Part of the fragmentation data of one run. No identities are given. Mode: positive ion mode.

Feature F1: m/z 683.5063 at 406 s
strong (>30%): 683.507
weak (<5%): 279.231 280.236 298.248 355.246 393.269 681.500

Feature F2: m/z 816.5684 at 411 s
strong (>30%): 104.108 485.263 544.339 545.341
medium (5-30%): 86.098 184.065 459.243 486.271 518.320 519.316 522.363 546.332
weak (<5%): 109.105 379.332 419.112 429.304 444.250 450.281 466.242 483.243 487.284 488.259 504.304 542.323 544.253 585.387

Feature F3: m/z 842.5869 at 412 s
strong (>30%): 104.106 485.260 544.335 545.338
medium (5-30%): 486.263 546.340
weak (<5%): 522.358

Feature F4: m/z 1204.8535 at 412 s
strong (>30%): 544.337 545.340
medium (5-30%): 104.110 105.107 215.140 231.208 522.353 523.358 545.297 546.339 644.245 666.327

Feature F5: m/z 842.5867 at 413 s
strong (>30%): 104.106 485.259 544.335 545.340
medium (5-30%): 486.264 546.346
weak (<5%): 487.283 544.228

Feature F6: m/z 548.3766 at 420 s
strong (>30%): 184.072 548.374
medium (5-30%): 104.107 105.107
weak (<5%): 109.100 124.999 173.110 184.026 185.076 192.964 207.220 485.294 509.306

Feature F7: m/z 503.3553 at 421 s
strong (>30%): 503.352
medium (5-30%): 104.107 107.090 125.004 137.058 146.987 173.135 181.021 183.063 184.074 224.090 228.978
weak (<5%): 93.051 125.090 129.101 166.083 175.089 189.094 234.235 287.116 301.255 401.260

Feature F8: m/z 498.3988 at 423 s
strong (>30%): 184.074
medium (5-30%): 89.061 104.107 133.087 169.022 177.115
weak (<5%): 105.033 131.073 156.064 163.014 185.020 196.127 214.124 233.135 251.209 277.218 481.375

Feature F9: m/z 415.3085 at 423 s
strong (>30%): 97.065 98.986 105.075 119.085 135.117 137.066 145.066 155.109 163.079 177.089 179.180 189.055 215.175 234.146 255.095 273.113 308.171

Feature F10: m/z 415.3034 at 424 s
strong (>30%): 415.301
medium (5-30%): 85.026 122.023 135.111 147.045 177.096 178.078 237.172
weak (<5%): 81.069 96.089 106.065 107.091 157.100 171.116 173.081 217.194 232.131 273.130 397.318

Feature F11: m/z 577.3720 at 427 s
strong (>30%): 137.059 161.060 163.076 177.091 191.108 203.069
medium (5-30%): 107.091 109.103 125.130 138.064 141.018 151.076 161.130 175.073 178.093 179.066 189.093 189.157 202.062 205.125 233.079 234.087 251.237 255.215 259.059 277.071 279.084 280.086 301.140 385.338 466.339 467.347
weak (<5%): 149.134 159.025 179.101 192.115

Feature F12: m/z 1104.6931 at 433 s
strong (>30%): 482.326
medium (5-30%): 341.305 342.302 464.317 465.314 483.326 484.317
weak (<5%): 341.253 421.272 428.019 476.180 566.158 626.206 863.295 1003.303

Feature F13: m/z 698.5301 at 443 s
strong (>30%): 346.272
medium (5-30%): 347.221 347.275 375.249 376.253

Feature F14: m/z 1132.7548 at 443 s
strong (>30%): 524.369
medium (5-30%): 104.106 525.376 546.348
weak (<5%): 184.069 380.294 495.306 506.369 526.372 533.325 547.358 646.313

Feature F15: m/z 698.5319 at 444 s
strong (>30%): 346.270 375.250
medium (5-30%): 347.217 347.272 376.255
weak (<5%): 695.504

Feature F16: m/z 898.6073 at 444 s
strong (>30%): 104.107 546.352
medium (5-30%): 487.277 488.282 546.272 547.355
weak (<5%): 105.103 169.139 185.126 306.135 326.234 372.311 495.203 547.294

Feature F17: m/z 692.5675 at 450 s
strong (>30%): 261.221 279.234
medium (5-30%): 99.079 109.098 119.079 121.126 149.132 163.146 165.091 189.109 279.199 280.235 281.229 297.248 298.239 311.259 329.265 347.284 689.454
weak (<5%): 121.088 123.124 133.102 157.111 162.133 175.130 181.129 185.122 193.156 209.151 232.180 243.212 260.082 293.253 330.280 347.237 617.406

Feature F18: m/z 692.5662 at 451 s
strong (>30%): 279.233
medium (5-30%): 107.086 123.115 131.090 173.120 223.169 243.211 255.177 261.221 279.190 280.236 281.242 293.204 297.244 298.248 329.262 689.433
weak (<5%): 95.089 97.030 135.118 137.109 152.150 161.133 181.100 187.126 191.149 201.165 203.152 207.168 237.146 275.186 280.193 311.247 312.252 449.333 605.249

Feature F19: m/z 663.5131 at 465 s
strong (>30%): 309.239 377.268
medium (5-30%): 378.263
weak (<5%): 123.116 145.085 177.054 187.110 201.087 211.145 243.214 310.244 351.245 377.211 661.470

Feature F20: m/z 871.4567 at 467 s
strong (>30%): 377.267
medium (5-30%): 101.056 162.906 378.267 379.274
weak (<5%): 109.016 191.126 213.074 278.223 282.148 368.716 377.207 385.284 395.285 441.275 780.503

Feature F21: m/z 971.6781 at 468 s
strong (>30%): 199.021 377.269 617.410
medium (5-30%): 133.102 213.125 217.025 219.158 278.214 279.238 289.222 295.224 297.241 377.221 378.273 383.364 397.302 404.395 443.293 459.378 460.388 473.224 613.385 615.410 618.376 618.412 618.454 619.377 619.416 827.605

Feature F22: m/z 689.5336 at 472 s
strong (>30%): 335.256 377.265
medium (5-30%): 331.220 378.268 379.269
weak (<5%): 332.232 336.251

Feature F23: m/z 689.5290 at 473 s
strong (>30%): 335.253 377.267
medium (5-30%): 249.147 279.234 331.222 332.227 336.258 363.243 378.267 402.358 687.461
weak (<5%): 81.071 147.098 150.139 151.112 165.086 177.053 180.099 199.132 207.141 219.177 263.061 273.229 279.173 282.957 293.217 301.211 323.190 333.239 335.173 339.193 374.321 375.138 379.273 408.219 560.366

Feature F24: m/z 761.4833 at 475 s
strong (>30%): 184.072 761.482
medium (5-30%): 151.113 184.037 185.079 451.319 481.353
weak (<5%): 109.109 127.075 128.063 146.155 184.894 185.049 191.127 198.156 203.068 221.119 263.125 307.108 316.051 403.276 404.293 409.270 421.309 437.190 486.897 502.268 523.346

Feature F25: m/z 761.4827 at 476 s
strong (>30%): 184.072 761.479
medium (5-30%): 664.425
weak (<5%): 127.033 165.100 174.125 187.111 187.139 189.164 213.104 222.135 223.140 235.138 255.228 263.137 285.146 306.275 308.323 309.192 331.210 335.252 389.256 398.204 434.269 498.403 587.462 665.431 743.459

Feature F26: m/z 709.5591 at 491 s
strong (>30%): 353.266 379.281
medium (5-30%): 354.265 380.288
weak (<5%): 350.221 351.246 352.257 355.279

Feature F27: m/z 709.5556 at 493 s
strong (>30%): 353.267 379.284
medium (5-30%): 353.199 354.273 380.285 381.299 707.469
weak (<5%): 101.058 103.074 123.113 147.107 149.098 151.073 334.112 349.210 350.215 354.085 354.234 355.285 366.300 377.271 386.124 521.396 528.321 656.333

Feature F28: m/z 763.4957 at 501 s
strong (>30%): 184.074 763.497
medium (5-30%): 89.060 133.085 147.100 185.078 191.125 279.234 306.275 379.278 380.284 405.298 406.291 641.468 666.434
weak (<5%): 87.102 101.055 111.005 119.086 134.088 164.110 175.134 180.065 331.186 381.289 388.215 393.255 403.283 423.299 449.304 481.279 483.275 536.403 649.447 719.464 760.532

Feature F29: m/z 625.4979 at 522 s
strong (>30%): 622.030 623.033
medium (5-30%): 93.068 107.087 133.107 179.143 189.159 206.062 227.187 279.242 415.972 455.979 478.001 540.016 541.011 558.013 622.802 622.918
weak (<5%): 146.123 147.107 151.075 182.966 189.956 190.157 193.087 263.205 264.941 289.906 309.249 393.970 463.675 477.957 485.311 559.017 574.294 622.451

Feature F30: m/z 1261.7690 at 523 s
strong (>30%): 366.141
medium (5-30%): 186.078 204.087 366.091 367.145
weak (<5%): 205.094 377.258 420.993

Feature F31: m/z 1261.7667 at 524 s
strong (>30%): 366.142
medium (5-30%): 186.076 204.089 205.088 367.142
weak (<5%): 366.071 368.140

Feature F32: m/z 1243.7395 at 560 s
strong (>30%): 366.139
medium (5-30%): 186.078 204.085 367.146 536.506
weak (<5%): 292.110 366.063 368.142 395.382 647.524

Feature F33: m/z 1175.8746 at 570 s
strong (>30%): 599.429 600.438
medium (5-30%): 180.090 189.113 397.389 398.382 399.393 600.359 601.433
weak (<5%): 520.343 599.497 600.485 761.570 806.511

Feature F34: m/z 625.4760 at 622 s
strong (>30%): 622.029 623.040
medium (5-30%): 90.091 99.080 129.089 165.124 175.107 223.062 232.131 259.165 268.991 273.150 315.228 330.214 332.228 349.965 360.011 393.978 415.856 457.977 463.268 476.000 478.003 478.993 540.001 558.004 561.020

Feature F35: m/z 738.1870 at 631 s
strong (>30%): 115.078 117.091 157.122 175.133 233.174 447.300
medium (5-30%): 87.043 99.083 118.094 133.085 173.118 176.135 186.130 195.149 197.111 215.152 231.161 244.161 255.152 273.206 291.217 306.283 313.191 331.206 349.254 360.245 389.248 407.296 448.286 465.334 483.359 505.329 506.349 563.366 621.424 679.463

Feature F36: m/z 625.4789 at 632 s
strong (>30%): 622.031 623.031
medium (5-30%): 186.956 204.976 233.154 330.212 393.967 477.988 540.011
weak (<5%): 145.088 165.160 223.062 311.947 348.304

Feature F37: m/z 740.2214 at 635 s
strong (>30%): 115.074 117.091 157.121 175.133 186.122 215.145 233.173 273.188 291.217 389.249 447.295 505.338 563.375 679.461
medium (5-30%): 99.081 158.127 159.139 176.131 197.113 235.158 244.166 306.281 313.196 331.216 349.265 351.226 371.238 407.318 448.290 496.333 506.331 621.414 622.426 680.448 737.500 738.500

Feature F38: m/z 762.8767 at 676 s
strong (>30%): 115.075 117.091 157.120 175.135 186.125 206.139 215.145 233.174 244.165 247.832 248.168 264.184 267.177 273.188 302.207 313.202 325.221 389.258 409.274 409.777 438.289 438.790 447.298 467.310 496.331 496.833 505.330 525.847 563.368 583.398 621.421 679.472 737.505 738.508
medium (5-30%): 291.223 487.334

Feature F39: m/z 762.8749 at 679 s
strong (>30%): 99.082 115.077 117.091 157.124 175.134 186.125 215.149 233.178 244.170 247.830 267.177 273.186 302.211 325.219 331.227 380.249 389.251 409.270 438.288 438.796 447.291 467.302 467.813 496.329 505.332 525.354 545.371 554.370 563.371 679.461 737.501 738.504
medium (5-30%): 216.920 409.761 496.839 525.856

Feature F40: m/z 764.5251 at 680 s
strong (>30%): 764.525
medium (5-30%): 117.090 157.121 175.131 186.123 215.145 233.172 244.165 247.829 267.180 273.187 302.208 305.871 313.198 363.926 380.243 389.254 409.266 409.768 438.282 438.791 447.293 467.304 467.814 496.330 496.830 505.332 525.346 525.861 563.376 621.408 679.464 737.508
weak (<5%): 331.218 342.219 468.316

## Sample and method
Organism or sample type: Mus musculus
Instrument: maXis
Study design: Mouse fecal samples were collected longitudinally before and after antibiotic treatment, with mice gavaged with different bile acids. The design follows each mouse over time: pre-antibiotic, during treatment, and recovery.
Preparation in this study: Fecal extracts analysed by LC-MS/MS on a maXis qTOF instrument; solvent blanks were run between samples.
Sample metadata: treatment: antibiotics (ampicillin, vancomycin, neomycin, metronidazole) and bile acid gavage; time: 24 hours; method: maXis qTOF, LC-MS/MS; material: feces
Study: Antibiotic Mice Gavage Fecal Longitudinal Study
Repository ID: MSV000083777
